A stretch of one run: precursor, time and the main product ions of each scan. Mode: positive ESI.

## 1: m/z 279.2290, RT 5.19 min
m/z: 95.0901 105.0284 109.1043 161.0655 165.1236 165.1652 212.0431 239.1179 277.1549 279.2269
relative abundance: 348 273 547 202 217 255 236 243 214 1000

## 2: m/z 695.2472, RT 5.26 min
m/z: 335.2115 337.1024 337.1991 338.1051 341.2080 378.2364 381.0255 381.1293 381.1792 382.1252
relative abundance: 70 242 88 166 67 56 73 1000 96 266

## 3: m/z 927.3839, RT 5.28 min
m/z: 305.1900 425.2196 687.2953 747.3088 807.3436 867.3432 868.3753 923.0170 924.0125 927.3824
relative abundance: 64 54 76 80 64 106 78 152 114 1000

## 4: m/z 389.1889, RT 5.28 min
m/z: 120.0882 135.1238 163.0990 203.0570 235.1275 341.1469 352.1668 387.1573 387.2745 389.1941
relative abundance: 99 85 113 114 105 110 84 105 168 1000

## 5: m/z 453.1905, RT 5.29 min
m/z: 135.0338 171.1158 193.1051 296.0483 297.2453 351.1759 435.2817 451.1674 451.2209 453.1884
relative abundance: 77 58 67 69 58 66 64 95 83 1000

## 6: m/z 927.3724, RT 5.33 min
m/z: 365.2190 688.2996 748.3231 807.3571 867.3506 868.3452 922.9661 923.0200 924.0114 927.3842
relative abundance: 87 88 95 89 206 138 123 195 258 1000

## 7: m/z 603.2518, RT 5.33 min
m/z: 245.1252 247.1272 261.0819 261.1105 262.1122 365.0434 365.1308 366.1404 393.2140 601.3010
relative abundance: 96 96 209 470 172 97 1000 449 103 130

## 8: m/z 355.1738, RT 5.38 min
m/z: 103.0801 116.0761 149.0364 149.0611 191.0651 197.0284 217.1998 296.9761 317.2277 355.1743
relative abundance: 743 784 770 987 1000 730 933 716 676 825

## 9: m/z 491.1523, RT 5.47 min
m/z: 105.0338 149.0594 179.0032 197.0098 267.0505 334.0963 335.0955 371.0732 389.0872 475.0917
relative abundance: 524 290 128 179 113 1000 148 275 225 362

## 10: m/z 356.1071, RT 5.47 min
m/z: 105.0305 149.0596 163.0745 215.0242 261.2034 264.2086 267.0485 293.0489 311.0908 316.0721
relative abundance: 307 1000 96 121 110 104 99 132 156 100

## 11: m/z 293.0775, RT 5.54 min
m/z: 93.0716 149.0581 150.0548 171.0969 177.1293 195.1403 209.1160 269.0407 277.1743 293.0792
relative abundance: 50 158 33 41 34 40 35 43 39 1000

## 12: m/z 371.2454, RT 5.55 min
m/z: 93.0616 125.0844 127.1095 149.0586 189.0949 189.1126 245.0694 299.1514 369.2587 369.3858
relative abundance: 534 524 592 515 524 1000 582 524 786 670

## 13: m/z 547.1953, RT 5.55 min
m/z: 233.0818 234.0828 337.0143 337.1064 338.0220 338.1052 339.1110 545.1676 545.3148 545.3837
relative abundance: 106 38 27 1000 25 222 47 62 81 54

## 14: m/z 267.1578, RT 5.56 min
m/z: 95.0791 137.0604 146.0998 155.0809 179.1831 249.1366 249.1534 251.1711 251.1999 265.1656
relative abundance: 814 728 628 928 757 714 885 957 671 1000

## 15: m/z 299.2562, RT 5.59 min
m/z: 97.1016 123.1050 253.2402 253.2605 257.2018 257.2454 263.2265 280.2010 280.2378 299.2517
relative abundance: 173 180 267 177 168 194 180 279 180 1000

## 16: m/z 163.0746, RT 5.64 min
m/z: 105.0353 163.0726
relative abundance: 533 1000

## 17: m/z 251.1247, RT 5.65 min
m/z: 99.0436 110.1022 165.1169 170.0099 205.1214 233.1497 235.1559 247.0860 251.1241
relative abundance: 150 111 96 192 251 195 186 90 1000

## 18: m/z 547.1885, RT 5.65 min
m/z: 233.0767 337.0105 337.1022 337.2243 338.1040 545.1295 545.1791 545.2672 545.3183 545.3614
relative abundance: 185 32 1000 40 192 34 129 41 35 43

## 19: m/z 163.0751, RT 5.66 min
m/z: 105.0330 163.0743
relative abundance: 177 1000

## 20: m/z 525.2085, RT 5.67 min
m/z: 175.1142 249.0667 253.1463 262.1115 291.1936 305.0986 337.1011 365.1329 409.1237 525.2098
relative abundance: 73 73 287 113 74 137 129 93 188 1000

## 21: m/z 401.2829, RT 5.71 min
m/z: 107.0831 147.0255 163.0794 164.0898 183.0933 269.0560 399.0665 399.1991 399.3041 401.2835
relative abundance: 23 22 27 21 17 22 21 21 25 1000

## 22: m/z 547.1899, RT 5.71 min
m/z: 233.0386 233.0756 234.0743 265.1479 307.1974 337.1052 338.1013 339.1125 545.3369 545.3574
relative abundance: 28 118 30 30 27 1000 214 37 85 97

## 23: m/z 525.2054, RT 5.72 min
m/z: 157.0867 200.1390 211.0877 233.0781 261.1039 305.1046 337.0835 404.1841 509.3781 525.2064
relative abundance: 246 167 185 175 375 238 190 169 194 1000

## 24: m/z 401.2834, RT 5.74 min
m/z: 95.0883 121.0918 289.0836 295.1417 335.0299 345.0279 345.1513 381.1845 399.2867 401.2859
relative abundance: 20 21 24 23 26 20 42 22 39 1000

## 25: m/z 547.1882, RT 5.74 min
m/z: 177.1165 233.0744 299.2522 336.9951 337.1051 338.1068 429.2713 545.1823 545.2604 545.3412
relative abundance: 38 176 29 48 1000 154 30 101 33 163

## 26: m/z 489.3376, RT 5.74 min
m/z: 99.0453 160.9866 261.0998 261.1168 285.0585 313.1920 338.0872 431.2710 487.3132 489.3414
relative abundance: 40 53 100 77 39 46 44 42 71 1000

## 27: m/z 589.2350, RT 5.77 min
m/z: 149.0526 150.0610 166.0940 261.1108 308.0610 337.1023 351.1169 352.1139 569.2930 571.3365
relative abundance: 438 182 168 839 184 237 1000 267 237 224

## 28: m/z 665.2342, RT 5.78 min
m/z: 337.1029 338.1081 339.1152 351.1180 352.1172 353.0713 353.1364 663.2822 663.3635 663.4440
relative abundance: 972 189 33 1000 131 48 34 57 110 132

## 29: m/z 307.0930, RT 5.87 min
m/z: 137.1392 149.0595 161.1003 163.0732 163.1350 165.1171 277.2135 291.1956 291.2647 307.0891
relative abundance: 44 61 46 342 62 49 74 113 45 1000

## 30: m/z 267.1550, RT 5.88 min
m/z: 95.0879 109.0622 181.1134 205.1986 215.0132 231.2197 249.1524 249.2181 250.1865 251.2043
relative abundance: 675 450 1000 637 475 762 487 762 950 625

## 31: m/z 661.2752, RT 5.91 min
m/z: 91.0572 144.1133 174.9975 227.1060 337.0929 338.1081 345.1519 347.1647 365.1266 573.1213
relative abundance: 296 288 312 276 824 348 500 1000 748 276

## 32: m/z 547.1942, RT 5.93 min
m/z: 233.0801 235.1355 248.1041 261.0965 337.1050 337.1971 338.1086 339.1051 545.3042 545.3472
relative abundance: 168 32 32 58 1000 62 235 47 56 60

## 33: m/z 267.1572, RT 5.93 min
m/z: 97.1051 125.1302 163.0754 170.1306 209.1242 233.0778 249.1348 249.1808 265.1276 265.1939
relative abundance: 892 630 1000 923 600 769 938 785 692 753

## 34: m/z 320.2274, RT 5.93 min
m/z: 139.0798 206.1260 223.1357 251.1808 293.2509 298.1775 300.1560 301.2098 305.2435 320.2281
relative abundance: 353 216 372 252 225 257 266 1000 234 743

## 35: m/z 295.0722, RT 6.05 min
m/z: 81.0722 97.0643 99.0842 121.0945 161.1288 179.1442 277.2149 278.2236 293.1699 293.2076
relative abundance: 88 106 96 98 106 642 1000 344 85 238

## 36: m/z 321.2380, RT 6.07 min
m/z: 149.0634 161.1299 163.0805 165.0630 241.1369 263.2364 264.2375 273.1449 303.2242 321.2342
relative abundance: 46 49 56 50 57 111 71 36 47 1000

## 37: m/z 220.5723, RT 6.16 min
m/z: 105.0346 160.9853 163.0512 163.0764 164.0755 197.0134 203.1364
relative abundance: 468 133 207 1000 707 429 163

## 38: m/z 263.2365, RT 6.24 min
m/z: 97.0864 98.1031 107.0874 121.0988 133.1032 155.0623 177.1700 245.2255 246.2217 263.2332
relative abundance: 200 151 191 139 160 196 167 781 290 1000

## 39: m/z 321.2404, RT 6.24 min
m/z: 97.1053 151.1016 159.1102 171.0428 207.9730 239.1174 281.2435 303.2380 321.2379
relative abundance: 61 188 106 161 37 88 110 61 1000

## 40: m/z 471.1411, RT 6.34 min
m/z: 121.0629 149.0594 165.0948 233.0592 241.2050 261.1056 261.1136 394.3444 397.2041 471.1441
relative abundance: 113 186 106 81 75 78 92 53 54 1000

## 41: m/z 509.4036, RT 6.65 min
m/z: 89.0576 133.0860 177.1123 183.2069 221.1338 271.2599 315.2904 327.1995 328.2012 509.3976
relative abundance: 169 582 713 155 185 128 134 807 150 1000

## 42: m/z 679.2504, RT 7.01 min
m/z: 337.1036 338.1084 365.0293 365.1341 366.1360 677.4787
relative abundance: 469 108 20 1000 181 983

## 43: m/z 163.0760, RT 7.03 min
m/z: 105.0320 105.1254 134.9301 163.0733
relative abundance: 210 30 34 1000

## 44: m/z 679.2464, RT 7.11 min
m/z: 243.0885 337.1012 338.1089 365.1349 366.1433 367.1396 677.4754
relative abundance: 26 435 78 1000 206 26 398

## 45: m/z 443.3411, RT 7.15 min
m/z: 95.0907 186.1307 189.0496 233.0815 315.0964 389.1760 426.4073 427.3591 441.3266 443.3350
relative abundance: 45 45 43 140 81 59 44 47 88 1000

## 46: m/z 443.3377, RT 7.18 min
m/z: 149.0888 193.1248 205.1008 209.1085 233.0747 326.2632 389.1652 395.3198 401.1759 441.3293
relative abundance: 453 523 508 672 867 648 422 461 477 1000

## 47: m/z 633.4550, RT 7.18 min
m/z: 159.0471 261.2240 337.1012 351.2088 411.3622 528.3465 630.4933 631.3997 631.4337 633.4496
relative abundance: 116 113 101 128 149 104 140 127 147 1000

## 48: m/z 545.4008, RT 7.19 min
m/z: 109.0976 199.0849 254.1610 305.1438 337.1026 338.1054 351.2396 525.2730 543.3543 545.3997
relative abundance: 21 25 22 20 210 51 20 24 27 1000

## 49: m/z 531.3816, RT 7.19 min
m/z: 165.0944 183.0739 233.0818 261.1019 333.1705 337.0848 528.4221 529.2664 529.3459 531.3869
relative abundance: 105 105 116 124 105 127 105 115 201 1000

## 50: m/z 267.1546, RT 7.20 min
m/z: 127.1481 173.0947 183.0536 207.1689 207.2022 233.2067 265.1462 267.1542
relative abundance: 101 54 65 136 104 63 63 1000

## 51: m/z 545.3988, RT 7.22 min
m/z: 168.9989 201.1445 233.0797 337.0578 337.1045 338.1068 415.3329 448.3069 543.3473 545.3941
relative abundance: 51 51 95 76 619 53 51 51 69 1000

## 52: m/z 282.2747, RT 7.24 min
m/z: 114.0937 121.1043 139.1063 221.2263 225.1921 247.2332 265.2237 265.2481 266.2654 282.2744
relative abundance: 89 92 89 74 126 99 137 213 140 1000

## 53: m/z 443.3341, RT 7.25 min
m/z: 233.0798 281.2455 315.0995 333.1019 397.3165 425.3295 427.3699 441.3243 441.4874 443.3331
relative abundance: 120 75 90 68 62 88 83 75 99 1000

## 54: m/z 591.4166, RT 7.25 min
m/z: 85.0248 121.1048 393.3374 395.3387 411.3564 412.3522 413.3539 414.3699 429.3740 589.4229
relative abundance: 111 69 175 92 1000 241 106 84 87 620

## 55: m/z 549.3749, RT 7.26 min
m/z: 113.1004 165.0923 177.1100 233.0790 261.1095 337.0993 338.1071 546.4005 547.3730 549.3825
relative abundance: 66 62 68 247 74 644 226 92 81 1000

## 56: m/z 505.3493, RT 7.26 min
m/z: 101.0639 145.0813 265.0987 267.1579 309.1701 372.2395 502.3521 503.3221 503.4051 505.3484
relative abundance: 63 38 37 59 44 37 45 61 52 1000

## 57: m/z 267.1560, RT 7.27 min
m/z: 95.0914 110.0957 123.1229 150.1373 249.1484 267.1550
relative abundance: 103 91 97 123 45 1000

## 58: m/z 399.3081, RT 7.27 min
m/z: 108.0903 125.1268 272.1606 272.2011 327.2011 365.3323 379.2169 379.2718 379.3221 399.3110
relative abundance: 63 53 46 51 49 41 40 40 49 1000

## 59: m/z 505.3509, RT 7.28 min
m/z: 87.0833 89.0662 101.0521 181.1677 316.0950 485.3775 502.3912 503.3254 503.4002 505.3437
relative abundance: 55 50 67 61 59 57 65 101 62 1000

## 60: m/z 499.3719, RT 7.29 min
m/z: 261.0936 297.1824 399.3077 479.3784 483.3622 496.2636 497.2481 497.3071 497.3483 499.3680
relative abundance: 321 121 123 113 130 263 350 172 393 1000

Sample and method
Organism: Homo sapiens
Mass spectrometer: maXis
Treatment: decomposition of donor body outdoors
Method: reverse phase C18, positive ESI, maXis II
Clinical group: deceased
Extract: 80% methanol
Material: skin swab
Data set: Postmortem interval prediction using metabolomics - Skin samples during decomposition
